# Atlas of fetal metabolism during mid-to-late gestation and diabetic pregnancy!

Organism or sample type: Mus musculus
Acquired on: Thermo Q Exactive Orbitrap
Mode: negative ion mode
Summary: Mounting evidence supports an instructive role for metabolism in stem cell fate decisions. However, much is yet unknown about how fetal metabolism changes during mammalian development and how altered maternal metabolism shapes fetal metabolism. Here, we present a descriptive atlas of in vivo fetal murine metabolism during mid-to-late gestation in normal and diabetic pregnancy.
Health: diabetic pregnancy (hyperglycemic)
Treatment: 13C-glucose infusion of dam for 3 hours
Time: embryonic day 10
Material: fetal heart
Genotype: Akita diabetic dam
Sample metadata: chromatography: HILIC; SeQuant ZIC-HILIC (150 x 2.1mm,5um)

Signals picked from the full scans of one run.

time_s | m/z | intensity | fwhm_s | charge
283 | 119.0340 | 2.8e5 | 58 | -
283 | 281.0630 | 6.1e4 | 26 | -
283 | 208.0725 | 2.3e4 | 26 | -
283 | 121.0250 | 2.1e4 | 38 | -
286 | 280.0790 | 1.6e5 | 23 | 1
286 | 220.0929 | 1.1e5 | 32 | -
286 | 136.0065 | 7.6e4 | 32 | -
286 | 236.9801 | 5.6e4 | 19 | -
286 | 130.0472 | 5.4e4 | 35 | -
286 | 320.0852 | 5.0e4 | 19 | -
286 | 220.1190 | 4.0e4 | 42 | -
286 | 302.0360 | 3.1e4 | 16 | -
286 | 349.0868 | 3.1e4 | 13 | -
286 | 179.9580 | 2.4e4 | 16 | -
286 | 329.0856 | 2.3e4 | 19 | -
286 | 163.0144 | 2.2e4 | 45 | -
286 | 145.9700 | 2.2e4 | 19 | -
290 | 273.0768 | 3.4e5 | 29 | -
290 | 202.1082 | 3.2e5 | 45 | 1
290 | 176.0559 | 1.4e5 | 32 | 1
290 | 328.1001 | 1.2e5 | 13 | -
290 | 179.0667 | 1.0e5 | 19 | -
290 | 339.9276 | 8.6e4 | 26 | -
290 | 251.0322 | 6.6e4 | 32 | -
290 | 300.1205 | 6.3e4 | 29 | -
290 | 231.0987 | 6.2e4 | 32 | -
290 | 101.9798 | 5.8e4 | 29 | -
290 | 209.9489 | 4.3e4 | 16 | -
290 | 444.1992 | 4.1e4 | 35 | -
290 | 283.0892 | 3.9e4 | 23 | -
290 | 357.9385 | 3.6e4 | 26 | -
290 | 162.9393 | 3.5e4 | 16 | -
290 | 213.0127 | 3.1e4 | 29 | -
290 | 265.1046 | 3.0e4 | 13 | -
290 | 205.0829 | 2.7e4 | 16 | -
290 | 124.9830 | 2.3e4 | 13 | -
290 | 221.0666 | 2.2e4 | 26 | -
290 | 310.0972 | 2.1e4 | 32 | -
290 | 260.0965 | 1.9e4 | 23 | -
290 | 214.0713 | 1.5e4 | 16 | -
293 | 239.9875 | 7.7e4 | 32 | -
293 | 278.1250 | 5.6e4 | 32 | -
293 | 296.0740 | 5.5e4 | 26 | -
293 | 123.9878 | 5.4e4 | 26 | -
293 | 158.0192 | 3.4e4 | 29 | -
293 | 341.1203 | 3.1e4 | 22 | -
293 | 134.0814 | 2.2e4 | 26 | -
293 | 266.0899 | 2.1e4 | 29 | -
293 | 239.0522 | 2.1e4 | 13 | -
293 | 187.0843 | 2.1e4 | 32 | -
293 | 284.1450 | 2.1e4 | 19 | -
293 | 290.1251 | 1.8e4 | 26 | -
293 | 275.0722 | 1.6e4 | 13 | -
293 | 83.0128 | 1.4e4 | 16 | -
296 | 201.1129 | 2.5e5 | 42 | 1
296 | 112.0143 | 2.5e5 | 26 | -
296 | 151.0253 | 6.8e4 | 29 | -
296 | 184.9675 | 5.1e4 | 32 | -
296 | 253.0503 | 3.6e4 | 32 | -
296 | 200.0027 | 2.8e4 | 124 | -
296 | 180.0297 | 2.1e4 | 29 | -
296 | 343.8992 | 2.0e4 | 22 | -
299 | 267.0740 | 1.5e5 | 35 | 1
299 | 150.0387 | 7.5e4 | 26 | -
299 | 250.0681 | 4.8e4 | 26 | -
299 | 100.0519 | 4.4e4 | 35 | -
299 | 215.9872 | 4.0e4 | 26 | -
299 | 188.0359 | 3.2e4 | 19 | -
299 | 156.0295 | 1.9e4 | 29 | -
299 | 121.0397 | 1.6e4 | 38 | -
302 | 187.0719 | 1.8e5 | 29 | -
302 | 131.0089 | 1.7e5 | 32 | -
302 | 390.1346 | 8.3e4 | 39 | -
302 | 223.9924 | 5.5e4 | 19 | -
302 | 236.9534 | 3.8e4 | 36 | -
302 | 274.0810 | 3.1e4 | 42 | -
302 | 207.0257 | 3.0e4 | 19 | -
302 | 184.9866 | 2.6e4 | 26 | -
302 | 100.0394 | 2.5e4 | 58 | -
302 | 132.1021 | 2.4e4 | 19 | -
302 | 180.0021 | 2.3e4 | 16 | -
302 | 233.0667 | 2.1e4 | 32 | -
302 | 185.0927 | 1.9e4 | 45 | -
302 | 489.2392 | 1.4e4 | 16 | -
302 | 139.9981 | 1.4e4 | 19 | -
302 | 297.2440 | 1.2e4 | 26 | -
306 | 126.0188 | 2.5e5 | 29 | -
306 | 231.0234 | 9.7e4 | 16 | 1
306 | 209.0413 | 9.6e4 | 22 | -
306 | 266.0634 | 8.1e4 | 19 | -
306 | 320.1619 | 5.5e4 | 16 | -
306 | 288.0604 | 5.2e4 | 19 | -
306 | 313.9315 | 4.7e4 | 32 | -
306 | 165.0298 | 3.6e4 | 32 | -
306 | 146.0922 | 3.3e4 | 16 | -
306 | 283.1337 | 3.0e4 | 32 | -
306 | 114.0187 | 3.0e4 | 102 | -
306 | 229.0078 | 3.0e4 | 16 | -
306 | 222.0270 | 2.8e4 | 29 | -
306 | 237.9506 | 2.6e4 | 29 | -
306 | 162.0190 | 2.1e4 | 35 | -
306 | 197.9575 | 2.0e4 | 39 | -
306 | 418.1298 | 2.0e4 | 16 | -
306 | 304.9756 | 1.7e4 | 13 | -
306 | 215.0472 | 1.4e4 | 13 | -
306 | 439.1295 | 1.4e4 | 22 | -
309 | 95.0240 | 2.4e5 | 29 | -
309 | 225.0645 | 1.2e5 | 19 | -
309 | 317.1010 | 8.5e4 | 32 | -
309 | 414.1709 | 6.8e4 | 23 | -
309 | 328.9755 | 4.5e4 | 29 | -
309 | 168.0272 | 4.1e4 | 19 | -
309 | 156.0042 | 3.1e4 | 19 | -
309 | 357.1342 | 2.8e4 | 16 | -
309 | 171.0407 | 2.5e4 | 38 | -
309 | 324.0688 | 2.4e4 | 13 | -
309 | 104.0343 | 2.3e4 | 19 | -
309 | 322.0091 | 2.3e4 | 13 | -
309 | 257.9250 | 1.7e4 | 35 | -
309 | 189.0877 | 1.6e4 | 19 | -
312 | 203.0670 | 1.4e5 | 26 | -
312 | 189.0400 | 1.3e5 | 19 | -
312 | 254.0157 | 1.2e5 | 16 | -
312 | 192.0331 | 9.0e4 | 29 | -
312 | 283.0788 | 7.6e4 | 16 | -
312 | 74.0236 | 5.7e4 | 32 | -
312 | 195.0440 | 5.0e4 | 23 | -
312 | 320.0114 | 4.7e4 | 16 | -
312 | 108.0115 | 4.6e4 | 22 | -
312 | 155.0342 | 4.4e4 | 22 | -
312 | 176.0017 | 4.1e4 | 19 | -
312 | 312.9806 | 3.9e4 | 22 | -
312 | 179.0208 | 3.7e4 | 13 | -
312 | 317.9959 | 2.7e4 | 16 | -
312 | 145.9983 | 2.7e4 | 13 | -
312 | 182.0565 | 2.3e4 | 19 | -
312 | 168.0578 | 2.0e4 | 55 | -
312 | 254.1151 | 1.9e4 | 19 | -
312 | 94.9827 | 1.6e4 | 19 | -
315 | 337.0448 | 1.9e5 | 32 | 1
315 | 130.0501 | 1.2e5 | 32 | -
315 | 284.0158 | 1.1e5 | 13 | -
315 | 136.0395 | 4.3e4 | 32 | -
315 | 94.9919 | 3.4e4 | 39 | -
315 | 182.0123 | 3.2e4 | 23 | -
315 | 298.9139 | 2.1e4 | 22 | -
315 | 261.0732 | 1.9e4 | 19 | -
315 | 146.0635 | 1.9e4 | 19 | -
315 | 154.0502 | 1.8e4 | 19 | -
315 | 183.0408 | 1.5e4 | 19 | -
315 | 110.0601 | 1.5e4 | 26 | -
315 | 120.0375 | 1.4e4 | 13 | -
318 | 344.0756 | 2.6e5 | 16 | 1
318 | 403.1129 | 1.1e5 | 16 | -
318 | 425.1101 | 5.4e4 | 13 | -
318 | 155.0455 | 3.7e4 | 38 | -
318 | 184.9519 | 3.6e4 | 19 | -
318 | 185.0214 | 3.4e4 | 28 | -
318 | 368.0733 | 3.1e4 | 19 | -
318 | 514.0997 | 2.1e4 | 34 | -
318 | 296.2597 | 1.8e4 | 42 | -
318 | 155.1071 | 1.5e4 | 51 | -
322 | 80.9731 | 1.4e5 | 13 | -
322 | 346.0912 | 1.4e5 | 19 | -
322 | 355.0557 | 1.4e5 | 16 | -
322 | 199.0098 | 1.2e5 | 13 | -
322 | 182.9552 | 1.2e5 | 170 | -
322 | 302.0155 | 1.1e5 | 38 | -
322 | 182.9916 | 8.6e4 | 45 | -
322 | 102.0186 | 8.4e4 | 28 | -
322 | 339.0604 | 5.3e4 | 25 | -
322 | 434.1604 | 5.2e4 | 32 | -
322 | 388.1192 | 5.2e4 | 32 | -
322 | 199.0971 | 4.9e4 | 41 | -
322 | 389.0863 | 4.8e4 | 19 | -
322 | 461.1186 | 4.3e4 | 13 | -
322 | 377.0373 | 4.0e4 | 16 | -
322 | 404.1680 | 3.6e4 | 44 | -
322 | 393.0814 | 3.3e4 | 16 | -
322 | 280.9838 | 2.2e4 | 13 | -
322 | 126.9863 | 2.0e4 | 13 | -
322 | 384.1066 | 1.8e4 | 25 | -
322 | 175.0244 | 1.6e4 | 16 | -
325 | 198.9615 | 3.4e5 | 28 | 1
325 | 199.0667 | 3.3e5 | 31 | 1
325 | 199.0462 | 2.8e5 | 25 | -
325 | 242.0784 | 2.6e5 | 32 | 1
325 | 632.1737 | 2.0e5 | 118 | 1
325 | 199.1095 | 2.0e5 | 35 | 1
325 | 163.0605 | 1.9e5 | 35 | -
325 | 406.0726 | 1.8e5 | 25 | -
325 | 325.0368 | 1.7e5 | 19 | -
325 | 199.0250 | 1.5e5 | 31 | -
325 | 199.0540 | 1.5e5 | 16 | -
325 | 537.0893 | 1.2e5 | 19 | 1
325 | 259.1304 | 1.2e5 | 35 | -
325 | 399.0612 | 1.0e5 | 13 | -
325 | 199.0222 | 1.0e5 | 25 | -
325 | 398.8700 | 9.6e4 | 25 | -
325 | 459.0501 | 7.6e4 | 22 | -
